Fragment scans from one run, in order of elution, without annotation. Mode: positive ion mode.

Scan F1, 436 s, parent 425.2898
mz,intensity
83.084,26
120.997,24
139.009,23
204.168,24
212.932,25
307.192,51
385.236,100
386.253,37
389.268,25
423.271,88

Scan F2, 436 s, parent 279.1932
mz,intensity
111.117,12
128.099,10
146.079,11
171.033,12
178.083,13
217.017,11
260.025,16
265.252,11
277.212,24
279.191,100

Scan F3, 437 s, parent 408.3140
mz,intensity
85.101,24
113.134,15
125.068,16
180.015,15
184.075,100
237.131,15
264.266,58
317.006,15
399.063,16
408.317,69

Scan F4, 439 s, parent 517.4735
mz,intensity
123.115,10
137.055,3
343.265,3
378.334,4
442.362,9
443.369,5
444.386,14
445.384,11
515.454,17
517.474,100

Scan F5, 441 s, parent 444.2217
mz,intensity
85.098,23
95.012,29
128.151,28
185.030,39
187.022,67
276.035,100
292.054,31
344.264,25
402.248,23
441.813,37

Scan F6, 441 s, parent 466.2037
mz,intensity
165.085,13
205.204,16
336.783,12
353.239,14
362.285,11
394.340,13
401.076,13
427.349,12
443.827,11
466.199,100

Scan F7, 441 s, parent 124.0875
mz,intensity
113.963,13
124.088,100

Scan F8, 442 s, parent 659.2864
mz,intensity
297.164,17
336.166,16
343.183,21
350.166,16
379.286,19
393.262,23
411.221,25
428.320,16
577.501,19
659.290,100

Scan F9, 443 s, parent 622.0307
mz,intensity
167.029,6
210.114,5
267.146,9
297.048,6
313.206,7
337.161,11
475.984,10
579.924,6
580.143,6
622.031,100

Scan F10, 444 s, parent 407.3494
mz,intensity
97.099,21
123.117,22
165.052,22
184.072,100
195.099,18
207.109,20
227.013,22
264.268,100
386.001,20
405.340,20

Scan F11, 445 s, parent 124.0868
mz,intensity
123.043,11
123.058,10
123.096,17
124.038,12
124.087,100

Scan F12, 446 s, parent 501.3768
mz,intensity
163.072,100
164.070,13
207.100,10
239.126,17
283.149,26
393.297,63
394.303,14
430.371,10
469.350,78
470.349,20

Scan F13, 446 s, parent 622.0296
mz,intensity
117.089,8
175.133,11
269.938,8
345.665,7
347.296,7
351.784,8
375.290,7
435.316,12
478.000,11
622.032,100

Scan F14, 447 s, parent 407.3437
mz,intensity
184.074,100
204.804,12
264.265,73
321.161,10
327.163,11
336.219,10
366.178,11
388.297,11
399.348,26
405.331,18

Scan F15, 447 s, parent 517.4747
mz,intensity
123.115,2
182.122,1
196.132,1
333.313,1
378.331,2
444.380,13
445.388,6
446.394,4
515.451,2
517.473,100

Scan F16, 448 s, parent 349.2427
mz,intensity
120.996,100
141.075,18
174.950,19
209.985,23
238.909,19
289.180,43
307.203,34
309.197,24
329.280,19
332.062,23

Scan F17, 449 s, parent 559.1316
mz,intensity
223.061,4
226.052,2
300.058,2
357.067,5
358.072,2
371.098,2
372.099,5
373.101,8
374.100,3
559.131,100

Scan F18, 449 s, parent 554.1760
mz,intensity
223.064,48
225.044,15
266.998,16
281.051,14
299.059,22
355.068,34
356.070,15
371.100,100
372.102,34
373.102,14

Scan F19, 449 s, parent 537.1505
mz,intensity
223.063,30
267.000,30
281.050,20
285.010,20
299.060,23
355.069,79
356.068,32
371.098,100
372.103,21
373.101,22

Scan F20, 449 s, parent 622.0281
mz,intensity
115.071,7
117.089,12
175.151,5
195.160,8
233.172,5
247.929,4
331.950,5
359.195,4
540.003,9
622.025,100

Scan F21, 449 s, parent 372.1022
mz,intensity
266.996,25
268.982,12
269.996,22
285.008,51
300.064,19
355.069,100
356.072,41
357.065,49
358.085,14
372.106,16

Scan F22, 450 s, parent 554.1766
mz,intensity
223.063,38
225.040,12
266.997,13
281.050,18
299.060,27
355.070,46
356.072,16
371.102,100
372.101,33
373.104,14

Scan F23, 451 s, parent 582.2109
mz,intensity
281.054,66
291.152,100
292.160,69
293.167,53
341.141,100
421.250,61
443.286,50
461.291,56
579.387,72
580.396,55

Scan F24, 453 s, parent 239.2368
mz,intensity
81.069,30
83.086,41
85.101,83
95.086,100
97.102,21
99.116,20
109.101,52
123.116,36
137.132,22
239.235,54

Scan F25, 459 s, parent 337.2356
mz,intensity
139.146,5
166.873,4
170.153,4
171.157,7
172.169,6
193.049,5
211.205,4
295.264,5
319.285,6
337.234,100

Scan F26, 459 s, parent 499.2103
mz,intensity
187.022,12
227.039,13
288.015,15
304.011,100
305.014,12
306.010,9
313.012,8
331.021,10
472.201,12
497.280,6

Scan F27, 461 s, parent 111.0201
mz,intensity
90.508,58
98.509,100
99.011,81
100.509,46
109.514,35

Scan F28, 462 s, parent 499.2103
mz,intensity
171.010,5
173.001,6
227.045,14
258.006,11
288.016,5
289.025,5
304.010,100
305.015,12
331.024,16
497.275,13

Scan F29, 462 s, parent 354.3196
mz,intensity
101.040,14
137.081,8
301.294,8
313.291,21
314.294,14
331.304,62
332.307,20
333.306,11
336.305,11
354.317,100

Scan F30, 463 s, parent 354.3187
mz,intensity
99.064,21
147.081,12
159.119,12
177.092,20
249.185,34
315.292,15
331.303,100
332.311,19
352.327,12
354.316,87

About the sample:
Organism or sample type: Homo sapiens
Instrument: maXis
Method: C18 reverse phase, ESI positive, maXis
Material: saliva
Extract: methanol-water (4:1)
Dentition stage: Primary
Clinical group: severe dental caries
Title: Children Saliva
Tags: Saliva Childhood Caries Health
Accession: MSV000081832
